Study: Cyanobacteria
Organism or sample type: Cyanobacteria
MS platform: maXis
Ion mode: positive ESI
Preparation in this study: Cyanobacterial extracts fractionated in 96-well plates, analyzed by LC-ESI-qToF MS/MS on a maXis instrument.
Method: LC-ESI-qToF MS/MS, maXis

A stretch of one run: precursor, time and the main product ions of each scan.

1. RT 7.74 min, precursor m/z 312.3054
228.103 100
229.105 12
310.179 10
230.099 3

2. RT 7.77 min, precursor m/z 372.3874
370.238 100
312.201 73
327.265 61
192.093 48
239.139 48
310.223 48
157.099 47
311.220 47
262.075 45
217.138 45
147.080 44
248.042 44
107.081 43
251.145 42
129.067 41
289.233 41
347.203 41
332.222 39

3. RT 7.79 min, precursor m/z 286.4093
206.121 100
284.292 83
164.147 55
128.063 54
268.293 54
201.155 53
242.195 49
260.251 49
109.096 48
214.053 47
227.180 46
207.120 45
173.084 44
225.184 42
245.195 40
105.069 39
241.152 31

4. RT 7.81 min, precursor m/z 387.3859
299.161 100
258.158 61
217.118 26
300.165 23
369.239 18
218.124 10
259.159 9
385.234 6
221.114 5
271.164 5
275.161 5
255.140 4
166.065 4
301.172 4
261.145 4
370.244 4
273.147 4
257.149 3

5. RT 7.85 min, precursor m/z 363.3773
275.162 100
234.159 52
276.166 29
233.150 22
325.210 21
226.956 20
345.242 20
247.167 19
235.164 15
175.113 12
248.189 12
169.112 11
193.159 11
194.129 11
304.072 11
253.050 10
191.181 10
169.086 10

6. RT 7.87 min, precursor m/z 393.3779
91.055 100
195.038 97
349.193 84
161.097 79
258.047 79
208.910 73
236.144 70
391.183 70
152.066 68
176.076 67
149.017 56
390.935 56
391.247 43

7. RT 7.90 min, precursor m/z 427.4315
226.953 100
288.926 70
203.150 55
385.199 52
369.192 49
370.197 47
165.166 41
315.175 39
281.098 39
411.275 39
397.831 38
157.062 35
282.197 35
250.090 34
425.290 34
385.229 33
391.081 33
171.110 32

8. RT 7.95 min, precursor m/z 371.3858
369.239 100
369.195 85
307.225 21
263.132 14
281.143 13
255.136 12
331.253 12
131.089 12
329.235 11
311.222 11
233.123 10
169.114 10
315.227 10
199.150 10
292.194 9
327.216 9
157.096 9
322.125 9

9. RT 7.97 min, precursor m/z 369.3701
367.225 100
327.230 67
311.234 42
309.221 35
328.233 32
345.234 31
281.139 21
313.172 20
119.084 19
312.229 16
367.277 16
120.091 16
109.100 14
160.118 14
257.159 14
345.950 14
300.873 14
337.004 14

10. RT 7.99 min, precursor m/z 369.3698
367.227 100
327.226 74
311.232 50
345.239 25
309.219 22
161.056 20
367.280 19
328.234 17
312.249 15
129.929 13
331.260 13
233.113 12
367.745 12
174.095 12
346.209 12
330.005 12
119.085 11
241.166 11

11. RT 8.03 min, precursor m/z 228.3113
143.940 100
124.949 97
163.943 90
161.061 89
145.950 81
147.041 79
142.022 77
145.925 76
161.081 76
171.983 76
147.007 74
217.041 74
138.045 73
51.028 71
130.979 71
217.015 71
217.258 71
155.898 68

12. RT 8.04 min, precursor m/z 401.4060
399.254 100
356.180 60
235.070 54
363.256 54
214.912 51
234.099 50
332.141 50
396.283 47
229.124 45
395.258 45
182.053 44
259.134 44
280.147 44
372.254 44
140.141 43
319.694 43
321.069 43
399.304 43

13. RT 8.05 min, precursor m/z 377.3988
334.018 100
135.039 96
223.128 96
307.224 86
211.003 84
297.167 82
308.197 82
311.191 82
308.222 80
145.945 77
262.879 77
237.148 75
274.322 75
197.038 71
143.087 70
149.131 70
214.914 70
217.035 68

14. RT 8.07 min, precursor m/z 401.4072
332.022 100
399.256 94
289.083 85
294.726 80
334.027 79
199.105 77
399.208 74
398.257 72
275.108 71
220.114 68
233.831 68
185.156 67
121.102 65
171.128 62
249.101 62
326.291 62
288.126 59
358.047 59

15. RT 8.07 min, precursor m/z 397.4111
395.250 100
184.072 50
365.234 47
188.078 46
280.117 46
301.204 45
362.191 45
189.090 44
200.153 42
214.917 42
334.029 41
190.092 38
357.159 38
145.100 36
157.103 36
254.202 36
330.908 36
352.871 36

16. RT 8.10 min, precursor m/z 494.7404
288.917 100
244.102 61
371.122 60
232.926 59
362.930 57
148.020 53
160.093 53
223.124 52
215.104 51
331.159 51
418.239 50
442.188 49
243.285 48
290.974 48
379.220 48
480.396 48
270.313 47
429.215 47

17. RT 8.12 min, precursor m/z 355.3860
298.119 100
224.080 71
280.148 37
288.921 31
312.199 31
299.120 27
353.264 20
288.033 18
225.083 18
227.180 16
159.120 15
220.935 15
100.085 15
296.678 14
309.225 14
172.122 13
188.087 13
233.157 13

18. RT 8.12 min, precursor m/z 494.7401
226.950 100
288.922 48
102.072 41
238.124 30
203.062 29
492.559 28
319.179 27
479.778 27
435.254 27
220.938 25
425.216 25
292.185 25
358.965 25
371.254 25
388.088 25
481.239 25
307.226 24
327.243 24

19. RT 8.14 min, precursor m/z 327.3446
286.310 100
244.071 97
283.206 79
285.277 70
161.091 69
325.207 66
163.085 64
258.126 64
304.710 64
255.184 62
322.271 62
162.098 59
183.118 59
294.126 59
107.056 57
234.736 57
169.104 55
179.869 53

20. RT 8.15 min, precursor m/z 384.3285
219.096 100
307.222 67
272.065 62
365.718 45
287.232 44
179.068 43
327.225 38
235.126 36
333.088 36
273.081 35
287.205 34
355.212 32
277.728 31
338.093 31
343.150 31
101.119 30
328.236 29
343.187 29

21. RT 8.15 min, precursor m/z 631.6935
327.227 100
328.231 31
345.238 26
346.237 13
307.217 8
362.926 8
309.284 7
354.207 7
274.121 6
153.988 6
277.012 6
306.250 6
331.227 6
339.202 6
385.188 6
214.151 6
350.185 6
328.156 5

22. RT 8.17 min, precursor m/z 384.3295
272.065 100
327.231 65
219.095 36
305.249 33
273.072 27
276.065 24
224.890 23
220.070 22
261.072 22
284.167 21
185.129 21
318.268 21
254.116 21
338.293 21
307.226 20
187.067 20
259.242 19
300.755 19

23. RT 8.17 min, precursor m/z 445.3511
384.187 100
443.318 69
289.140 51
381.956 46
443.264 46
299.156 45
443.196 45
262.057 40
232.103 38
385.193 38
376.280 37
358.142 36
442.309 35
352.051 34
195.091 33
297.091 33
426.745 33
314.841 32

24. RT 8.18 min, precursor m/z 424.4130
384.191 100
223.095 50
232.099 50
193.076 29
105.068 28
225.124 24
327.228 18
330.184 13
251.135 11
301.157 11
344.244 10
122.057 10
211.089 10
202.078 10
348.715 10
359.130 10
224.100 9
329.227 9

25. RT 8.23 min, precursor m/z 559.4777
339.135 100
428.209 44
340.134 30
243.136 25
413.188 18
427.207 13
124.081 12
280.883 11
430.208 9
414.674 9
349.137 9
340.192 8
209.143 8
425.202 8
438.205 8
237.144 8
178.106 7
424.200 7

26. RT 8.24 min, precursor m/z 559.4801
339.135 100
428.210 56
340.138 19
243.133 17
429.215 15
288.921 11
349.136 10
425.203 9
430.217 9
424.199 7
319.131 6
137.058 6
426.206 5
415.197 5
518.455 5
244.142 5
202.902 4
339.199 4

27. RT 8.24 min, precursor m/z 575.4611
428.209 100
429.212 40
413.189 32
355.107 19
414.188 14
444.183 12
445.196 10
356.110 7
360.183 6
288.914 6
424.907 6
415.192 6
345.188 5
217.131 5
296.818 5
431.195 5
300.894 5
573.460 5

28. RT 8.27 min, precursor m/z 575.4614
428.210 100
429.215 40
355.108 18
444.185 18
413.187 8
356.111 7
430.215 6
337.155 5
445.187 4
357.109 4
446.191 3

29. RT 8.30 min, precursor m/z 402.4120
383.249 100
310.100 77
100.077 72
283.259 65
139.073 62
247.136 60
322.232 59
373.872 59
171.136 58
356.841 58
133.062 54
195.126 53
233.107 51
391.210 51
207.092 49
258.103 49
363.218 47
281.077 43

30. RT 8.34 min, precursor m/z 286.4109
207.171 100
268.301 52
253.218 49
190.161 48
189.161 45
123.116 35
220.932 33
157.102 26
268.817 25
284.291 24
154.998 23
215.052 21
106.953 21
165.162 21
206.113 21
257.190 20
97.099 20
141.163 20

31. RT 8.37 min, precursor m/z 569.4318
226.951 100
158.961 45
362.926 42
553.429 33
377.676 30
423.256 30
441.248 27
527.022 27
408.257 27
365.133 26
468.529 26
567.319 26
216.191 26
161.028 24
419.030 24
566.344 24
431.924 23
567.337 23

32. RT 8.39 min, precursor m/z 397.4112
395.254 100
357.202 19
267.166 9
336.868 8
270.133 8
357.284 8
377.252 8
395.381 7
357.149 6
192.155 6
375.212 6
394.255 6
158.962 5
132.979 5
338.700 5
347.791 5
309.707 5
326.838 5

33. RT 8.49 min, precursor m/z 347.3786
345.233 100
301.217 46
233.117 42
281.908 37
305.256 30
315.389 30
194.943 29
204.080 27
284.158 27
215.121 26
233.171 26
314.132 26
180.849 25
201.160 25
294.170 24
282.908 24
289.076 24
147.116 23

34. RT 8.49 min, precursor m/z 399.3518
397.268 100
357.208 59
243.086 53
338.770 50
321.250 42
156.134 41
219.103 41
210.090 41
261.159 39
282.895 39
297.181 38
385.051 38
322.257 37
324.321 37
350.204 37
301.139 36
229.154 35
113.948 34

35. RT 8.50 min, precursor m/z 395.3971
393.227 100
357.202 60
174.100 56
141.975 55
346.023 55
203.174 49
377.320 49
150.090 47
215.189 47
156.134 46
185.988 45
331.274 44
166.054 43
353.223 40
100.077 39
170.114 39
243.067 39
197.127 38

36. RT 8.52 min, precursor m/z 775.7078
399.211 100
400.214 23
401.208 10

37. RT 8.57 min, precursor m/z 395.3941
393.236 100
357.200 91
347.996 70
193.158 50
347.090 47
340.206 45
373.148 45
327.215 44
395.395 43
261.088 41
282.720 41
297.160 41
359.216 41
361.199 41
199.175 40
253.080 40
262.301 40
208.105 39

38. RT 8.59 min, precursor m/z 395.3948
294.203 100
196.086 98
264.125 98
265.190 96
380.389 96
243.070 92
255.170 82
314.169 80
337.016 80
296.312 71
393.233 67

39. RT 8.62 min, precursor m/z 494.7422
288.921 100
226.947 49
188.099 29
399.205 28
292.917 28
215.118 26
132.903 25
220.932 25
369.352 24
492.340 23
419.141 22
437.878 22
209.156 22
428.279 22
429.920 21
442.198 21
211.129 21
221.065 21

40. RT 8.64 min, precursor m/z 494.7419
288.920 100
327.218 67
215.121 62
135.117 59
307.158 52
226.950 51
113.069 49
399.222 48
280.225 47
133.105 46
158.920 45
179.033 44
354.236 44
418.269 44
492.360 44
289.240 43
492.877 43
414.497 41

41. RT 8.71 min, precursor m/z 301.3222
258.277 100
167.141 74
195.912 74
207.172 74
299.216 72
140.020 71
267.088 71
86.914 70
203.187 67
224.125 63
256.260 62
273.184 62
209.187 61
269.128 59
214.913 58
271.191 57
273.141 57
253.902 55

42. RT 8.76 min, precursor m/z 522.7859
444.181 100
445.183 43
424.091 26
247.168 24
271.161 23
197.008 23
312.326 21
519.270 21
354.144 21
504.106 20
301.132 20
345.202 20
446.178 20
271.204 19
444.362 19
486.411 18
442.351 18
295.192 17

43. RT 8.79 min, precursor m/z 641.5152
639.267 100
638.401 88
314.207 79
251.050 74
639.337 71
507.142 65
175.056 62
624.639 62
631.716 62
638.199 62
115.073 61
623.163 61
453.219 60
252.936 58
263.171 57
459.293 57
498.928 57
538.208 57

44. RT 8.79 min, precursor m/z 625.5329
251.085 100
332.225 81
434.159 81
531.686 81
339.687 78
218.124 76
395.306 76
459.284 76
224.092 72
494.352 72
220.933 71
323.760 71
623.284 71
130.150 69
216.915 69
445.143 69
339.056 67
362.915 67

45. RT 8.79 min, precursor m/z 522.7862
301.209 100
148.033 91
179.067 79
444.181 77
371.967 70
428.203 70
505.555 70
217.041 66
270.314 64
377.865 64
232.131 63
218.169 60
389.182 60
520.575 57
197.022 56
201.130 56
349.014 54
445.180 53

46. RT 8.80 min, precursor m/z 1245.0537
641.279 100
642.284 61
643.282 32
644.280 6

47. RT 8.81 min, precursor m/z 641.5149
639.268 100
639.400 44
626.386 29
226.949 26
631.841 23
437.185 22
252.092 21
350.193 21
209.127 21
400.239 21
375.194 20
330.197 19
576.905 19
359.251 19
604.552 19
395.251 19
535.290 19
276.165 18

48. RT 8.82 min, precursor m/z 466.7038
328.186 100
135.014 98
335.730 96
351.203 96
214.254 92
265.092 89
401.151 87
259.119 85
315.093 85
180.995 79
402.332 79
281.175 77
442.188 77
383.261 75
453.189 74
407.256 72
413.739 72
452.732 70

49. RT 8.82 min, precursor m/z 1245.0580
641.280 100
642.282 63
643.285 25
644.281 11
639.287 5
362.934 4
505.229 3
226.955 3
430.149 3

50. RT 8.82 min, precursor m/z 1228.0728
625.307 100
626.308 42
627.307 20
226.952 7
628.306 7
369.193 5
258.140 5
549.321 5
268.958 5
429.139 5
791.476 5
822.160 5
619.324 5
625.510 5
264.121 4
424.891 4
588.350 4
614.915 4

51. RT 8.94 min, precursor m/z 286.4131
284.294 100
91.901 10
189.158 10
261.077 8
144.135 8
149.130 8
126.114 7
246.066 7
169.926 6
175.151 6
215.082 6
163.147 6
177.081 6
209.150 6
284.742 5

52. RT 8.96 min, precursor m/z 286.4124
284.293 100
220.934 12
147.115 12
95.083 8
72.929 8
208.176 7
258.173 7
190.171 7
267.246 7
129.072 6
102.091 6
144.130 6
243.886 6
131.884 6
135.110 6
177.050 6
248.184 6
273.145 6

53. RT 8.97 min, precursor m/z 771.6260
624.299 100
625.304 32
226.948 15
626.305 14
430.910 10
158.961 6
262.939 6
533.243 6
161.100 6
74.884 6
590.192 6
405.196 6
195.000 5
526.004 5
145.025 5
565.772 5
235.131 5
634.877 5

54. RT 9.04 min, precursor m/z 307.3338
305.156 100
305.250 72
259.204 59
158.964 37
241.202 33
197.027 24
209.162 24
217.201 22
204.154 21
265.158 20
228.105 20
178.108 19
215.176 19
257.828 18
267.125 18
149.135 18
162.135 18
295.187 18

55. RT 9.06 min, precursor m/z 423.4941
288.921 100
318.159 67
421.228 63
236.080 50
187.122 49
388.213 49
421.260 49
338.042 48
390.230 48
257.213 46
383.682 44
227.158 43
321.137 43
220.933 42
125.094 41
206.164 41
225.092 41
133.058 40

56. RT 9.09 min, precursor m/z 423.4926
288.922 100
421.230 57
137.095 51
283.149 51
341.287 48
142.939 46
384.251 46
145.103 41
161.807 40
356.390 40
123.079 38
231.764 38
318.157 38
349.278 38
195.110 37
232.067 35
287.728 35
356.676 35

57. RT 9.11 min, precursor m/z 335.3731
301.744 100
309.750 100
254.892 91
200.033 89
291.161 89
123.119 87
235.127 86
251.091 86
297.703 86
228.098 82
321.322 82
279.196 79
237.124 77
333.150 77
263.167 75
277.221 73
207.022 71
211.038 70

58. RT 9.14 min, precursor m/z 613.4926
172.114 100
611.423 41
611.312 36
296.271 31
589.314 31
609.409 25
105.068 24
288.035 24
335.250 23
375.214 23
591.718 23
312.190 22
116.060 22
270.020 22
373.678 22
414.202 21
529.215 21
340.101 21

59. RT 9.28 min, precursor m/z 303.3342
301.179 100
301.210 86
121.064 68
175.156 67
235.128 67
105.069 62
133.026 55
175.111 54
192.022 54
175.027 53
245.115 53
224.114 51
259.245 51
172.112 49
204.119 49
223.107 49
242.199 47
283.872 46

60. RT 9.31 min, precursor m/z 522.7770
295.194 100
252.877 90
388.845 90
363.806 86
487.342 86
301.197 84
519.362 83
437.268 79
205.090 78
270.324 78
184.884 72
273.327 72
411.180 72
494.264 72
193.135 71
491.370 71
323.125 69
447.766 69

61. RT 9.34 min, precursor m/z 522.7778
479.263 100
320.855 96
270.316 91
520.586 90
243.169 65
173.134 62
277.180 59
291.156 59
215.039 55
323.168 55
427.297 55
108.019 54
289.099 54
309.927 54
388.855 54
306.194 52
402.902 51
480.147 51

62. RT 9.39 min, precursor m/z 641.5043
639.284 100
507.149 54
639.390 53
322.213 47
326.219 46
405.233 43
175.156 40
523.828 40
371.162 39
386.234 39
226.946 38
308.129 37
427.157 35
502.008 35
538.808 35
311.291 33
359.227 33
508.126 33

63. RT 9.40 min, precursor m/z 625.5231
220.934 100
226.945 91
623.384 70
424.891 67
103.056 56
269.240 52
429.220 52
504.978 52
210.788 48
406.894 48
123.938 47
307.871 45
427.194 45
214.150 44
273.176 44
337.934 44
535.271 43
340.355 42

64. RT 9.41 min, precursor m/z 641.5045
639.285 100
226.952 61
574.727 27
534.186 25
639.381 23
345.989 22
529.316 22
441.948 21
596.399 21
607.403 21
372.917 21
177.113 20
288.923 20
447.896 20
468.364 20
233.046 19
591.327 19
605.384 19

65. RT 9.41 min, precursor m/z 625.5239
173.082 100
226.947 91
401.050 84
157.099 83
407.222 79
622.353 78
139.117 76
621.470 76
303.165 72
532.728 72
217.060 71
343.215 71
623.420 71
105.071 69
330.162 69
609.288 69
216.922 67
565.358 67

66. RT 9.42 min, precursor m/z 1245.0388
641.280 100
642.285 57
643.281 34
644.287 7
639.296 6
226.949 6
590.253 5
645.291 5
362.940 5
602.572 4
228.954 4
633.107 4
609.322 4
428.931 4
523.149 4
1030.260 4
1160.171 4
513.198 4

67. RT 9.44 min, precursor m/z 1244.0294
641.277 100
642.284 45
643.284 23
226.949 14
644.287 10
1110.786 9
362.931 9
498.894 9
1064.207 9
1116.932 9
625.101 8
639.264 8
682.324 8
413.021 8
548.462 8
581.281 7
1108.840 7
158.960 7

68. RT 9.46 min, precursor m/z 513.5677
495.376 100
510.350 87
511.328 79
496.384 76
208.140 75
482.358 70
283.211 60
233.149 58
481.363 57
511.556 55
227.952 54
362.268 54
455.348 52
470.337 52
296.206 49
342.187 49
361.273 48
413.341 47

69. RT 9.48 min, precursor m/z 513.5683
481.361 100
495.378 84
226.948 73
471.134 63
511.335 52
184.885 50
313.213 49
242.923 48
437.339 44
510.341 40
510.535 37
447.905 33
155.116 31
185.132 29
243.939 29
413.301 29
214.151 28
339.146 28

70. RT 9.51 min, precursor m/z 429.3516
218.101 100
226.952 23
219.105 13
220.098 12
158.962 8
172.113 8
116.053 5
256.075 4
288.924 4

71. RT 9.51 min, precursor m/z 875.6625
469.143 100
156.137 52
466.535 32
471.141 30
470.145 26
423.153 17
472.143 16
172.111 16
467.540 15
429.194 12
157.140 12
218.098 10
226.948 9
424.160 7
100.073 7
873.549 7
261.922 7
443.165 7

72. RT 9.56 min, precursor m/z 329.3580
261.180 100
285.220 83
281.230 80
182.113 72
137.027 70
133.099 67
161.131 65
308.899 64
147.083 63
149.093 60
159.106 60
201.121 60
295.263 60
93.072 57
145.097 57
188.146 57
245.250 57
289.221 56

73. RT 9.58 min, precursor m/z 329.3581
286.310 100
201.165 68
239.177 66
311.298 59
327.216 55
131.099 46
285.221 46
309.227 45
201.134 45
161.098 44
147.124 43
172.125 43
149.127 38
183.114 38
279.128 38
281.998 38
119.083 37
163.043 37

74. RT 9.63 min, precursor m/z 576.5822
574.404 100
226.950 79
177.111 65
573.413 62
223.100 53
439.154 49
182.896 47
298.170 47
531.358 46
209.148 45
538.251 44
540.826 42
565.403 42
571.381 42
169.194 41
212.108 41
357.917 41
341.221 41
